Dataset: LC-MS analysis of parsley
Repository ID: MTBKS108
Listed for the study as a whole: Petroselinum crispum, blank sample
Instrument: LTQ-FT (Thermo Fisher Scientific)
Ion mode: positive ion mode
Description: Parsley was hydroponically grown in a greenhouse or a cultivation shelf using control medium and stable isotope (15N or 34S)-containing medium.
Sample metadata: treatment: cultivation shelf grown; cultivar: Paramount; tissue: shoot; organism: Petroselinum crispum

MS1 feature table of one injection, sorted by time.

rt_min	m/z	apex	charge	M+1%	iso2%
34.15	582.791	2.8e4	-	-	-
34.19	471.246	6.7e4	1	11	-
34.19	485.240	2.5e4	1	14	-
34.23	396.137	7.9e4	1	8	-
34.26	790.259	1.3e5	1	24	3
34.26	580.222	1.3e5	2	42	-
34.26	265.092	1.3e5	1	5	-
34.26	433.172	1.0e5	1	11	-
34.26	764.307	9.6e4	2	59	-
34.26	948.392	8.7e4	2	58	-
34.26	775.304	7.8e4	1	21	3
34.26	295.103	7.5e4	1	7	-
34.26	633.263	4.7e4	1	15	-
34.26	518.247	4.6e4	1	11	-
34.26	391.159	4.1e4	1	11	-
34.26	369.177	3.9e4	1	9	11
34.26	781.313	2.9e4	1	20	-
34.26	427.146	2.1e4	1	11	-
34.26	572.236	2.0e4	2	36	-
34.26	605.305	1.5e4	1	19	-
34.30	759.330	5.8e4	1	16	-
34.30	415.161	4.7e4	-	-	-
34.30	394.245	4.6e4	1	12	-
34.30	761.306	3.9e4	1	18	18
34.30	507.209	2.9e4	1	18	-
34.30	756.321	2.0e4	2	51	-
34.30	627.159	1.9e4	1	23	-
34.30	396.638	1.8e4	2	36	-
34.30	387.143	1.8e4	-	-	-
34.30	1158.432	1.6e4	1	56	17
34.34	422.089	4.6e4	1	14	-
34.34	483.209	2.7e4	1	11	-
34.34	410.204	2.0e4	1	13	-
34.34	514.200	1.6e4	2	34	-
34.38	436.183	2.4e4	1	9	-
34.42	452.196	9.0e4	1	11	4
34.46	538.197	4.4e4	1	13	-
34.46	512.272	3.1e4	1	17	-
34.46	495.245	2.7e4	1	17	-
34.46	428.214	1.9e4	1	11	-
34.46	400.183	1.9e4	1	12	-
34.46	501.162	1.5e4	1	18	-
34.50	686.289	2.2e4	1	21	-
34.50	326.145	2.2e4	1	10	-
34.54	483.245	4.8e4	1	12	-
34.58	318.119	7.8e4	1	9	-
34.58	339.048	1.8e4	1	11	-
34.58	516.194	1.8e4	1	12	-
34.58	618.205	1.8e4	1	20	-
34.62	485.260	3.1e4	1	14	-
34.66	325.150	2.0e4	1	11	-
34.66	442.193	1.6e4	1	13	-
34.71	341.087	2.3e4	1	11	-
34.83	427.218	7.7e4	1	12	-
34.83	353.197	6.2e4	1	11	-
34.83	406.244	5.7e4	1	12	-
34.83	370.208	5.4e4	1	13	-
34.83	363.106	4.6e4	1	7	4
34.83	497.276	3.8e4	1	19	-
34.83	666.320	2.5e4	1	19	-
34.83	434.276	1.9e4	1	14	-
34.83	642.262	1.8e4	1	21	-
34.87	351.178	8.6e4	1	10	-
34.87	702.205	2.3e4	1	62	13
34.99	400.255	5.4e4	1	10	-
34.99	507.208	3.5e4	1	13	-
34.99	456.209	2.2e4	1	12	-
35.03	387.093	3.4e4	1	11	-
35.03	536.163	3.2e4	1	13	-
35.03	454.230	1.6e4	1	15	-
35.03	356.229	1.5e4	-	-	-
35.07	580.189	2.5e4	1	13	-
35.11	485.260	4.6e4	1	12	-
35.11	933.270	2.2e4	1	28	7
35.15	365.139	5.7e4	-	-	-
35.19	444.209	4.7e4	1	11	-
35.19	433.172	1.5e4	1	17	-
35.25	467.156	8.9e4	1	17	-
35.25	406.172	5.7e4	1	11	-
35.33	427.158	3.0e4	1	11	-
35.37	440.150	1.3e5	1	15	2
35.37	457.113	3.6e4	1	13	-
35.37	501.219	1.5e4	-	-	-
35.41	439.219	2.4e4	1	12	-
35.41	458.225	1.8e4	1	10	-
35.45	399.166	6.3e4	1	10	-
35.45	312.166	3.5e4	1	7	-
35.45	434.203	3.0e4	1	12	-
35.45	325.093	2.0e4	1	14	-
35.49	426.234	4.0e4	1	13	-
35.49	713.159	3.2e4	1	20	-
35.49	419.133	3.2e4	1	9	-
35.49	457.193	2.2e4	1	14	-
35.53	421.112	1.3e5	1	11	4
35.53	474.219	9.9e4	1	11	-
35.53	778.373	4.1e4	1	20	-
35.53	434.088	1.9e4	1	9	-
35.53	295.103	1.7e4	-	-	-
35.57	428.214	1.3e5	1	11	2
35.57	963.281	4.8e4	1	31	9
35.57	507.209	3.8e4	1	13	-
35.57	405.138	2.7e4	1	9	-
35.61	541.277	9.4e4	1	22	1
35.61	430.229	5.5e4	1	10	-
35.65	573.304	6.9e4	1	20	2
35.65	488.272	1.6e4	1	16	-
35.69	471.245	2.8e4	1	12	-
35.73	485.258	1.2e5	1	15	-
35.73	502.288	3.5e4	1	16	-
35.73	645.362	2.5e4	1	18	-
35.73	353.218	1.6e4	1	12	-
35.77	476.178	8.5e4	1	12	-
35.77	383.156	5.3e4	-	-	-
35.77	463.125	4.1e4	1	16	-
35.77	589.190	1.7e4	1	21	-
35.81	619.252	3.5e4	1	22	-
35.81	549.257	2.0e4	1	17	-
35.81	365.064	1.8e4	-	-	-
35.84	645.326	1.2e5	1	18	3
35.88	469.256	1.1e5	1	15	-
35.88	291.145	2.1e4	1	13	-
35.92	478.231	5.1e4	1	13	-
35.96	389.219	6.3e4	1	15	-
35.96	439.239	2.2e4	1	16	9
36.00	707.131	4.2e4	1	22	6
36.00	339.093	2.3e4	1	10	-
36.00	347.171	1.9e4	1	19	-
36.00	449.110	1.7e4	1	17	-
36.00	444.209	1.6e4	1	15	-
36.03	727.213	1.5e4	1	23	-
36.07	372.167	2.9e4	1	14	-
36.07	521.262	2.7e4	1	19	-
36.07	670.238	2.4e4	1	23	-
36.11	485.211	8.1e4	1	18	-
36.11	365.065	4.0e4	1	12	-
36.11	309.192	2.4e4	1	12	-
36.11	864.241	2.2e4	1	83	16
36.11	706.124	1.6e4	-	-	-
36.11	828.355	1.5e4	1	35	14
36.15	502.252	1.1e5	1	13	2
36.15	969.446	3.7e4	1	34	9
36.15	530.284	1.6e4	1	23	-
36.19	523.181	3.8e4	1	13	-
36.19	499.235	2.2e4	1	17	-
36.22	425.094	1.1e5	1	12	2
36.22	371.208	3.1e4	1	12	-
36.22	407.084	2.6e4	1	11	-
36.26	474.193	3.8e4	1	11	-
36.26	406.172	1.7e4	1	10	-
36.30	325.140	6.4e4	1	14	3
36.30	463.126	2.8e4	-	-	-
36.34	473.193	5.1e4	-	-	-
36.34	541.264	1.5e4	1	21	-
36.38	504.221	8.9e4	1	11	-
36.38	325.140	8.8e4	1	10	2
36.42	516.231	8.6e4	1	12	-
36.42	479.121	5.7e4	1	11	-
36.46	357.119	1.9e4	1	13	-
36.50	733.285	7.0e4	1	26	5
36.50	859.220	1.9e4	1	24	-
36.54	346.187	5.7e4	1	12	-
36.54	471.128	2.7e4	1	18	-
36.54	452.215	2.0e4	1	16	-
36.54	465.235	1.5e4	1	18	-
36.54	353.218	1.5e4	1	13	-
36.61	450.198	9.7e4	-	-	-
36.61	838.390	2.0e4	1	28	-
36.69	433.172	9.6e4	1	11	-
36.69	577.158	3.3e4	1	24	-
36.69	550.216	2.8e4	1	19	-
36.69	415.161	1.5e4	-	-	-
36.73	595.148	8.6e4	1	26	6
36.73	478.230	4.6e4	1	12	-
36.73	533.189	2.9e4	1	15	-
36.77	471.128	2.8e4	-	-	-
36.81	398.203	4.3e4	-	-	-
36.81	381.177	3.9e4	1	11	-
36.81	488.215	3.6e4	1	17	-
36.85	426.235	1.5e4	-	-	-
36.89	444.188	8.8e4	1	13	-
36.89	413.203	6.6e4	1	12	-
36.89	247.097	3.7e4	1	10	-
36.89	439.219	3.6e4	1	15	-
36.89	472.219	3.5e4	1	16	-
36.92	283.155	1.9e4	1	12	-
36.96	343.176	3.7e4	1	12	-
36.96	501.175	3.6e4	1	13	-
36.96	508.277	3.4e4	1	14	-
36.96	757.201	3.0e4	1	29	7
36.96	542.182	2.7e4	1	18	-
36.96	445.208	1.5e4	-	-	-
37.04	485.224	1.1e5	1	13	2
37.04	452.193	5.9e4	1	13	-
37.04	509.179	2.8e4	1	17	-
37.04	454.230	2.5e4	1	14	-
37.08	456.073	6.9e4	1	8	-
37.12	295.103	3.5e4	-	-	-
37.12	659.822	2.5e4	2	54	-
37.12	403.161	1.5e4	1	15	-
37.16	404.102	1.9e4	1	10	-
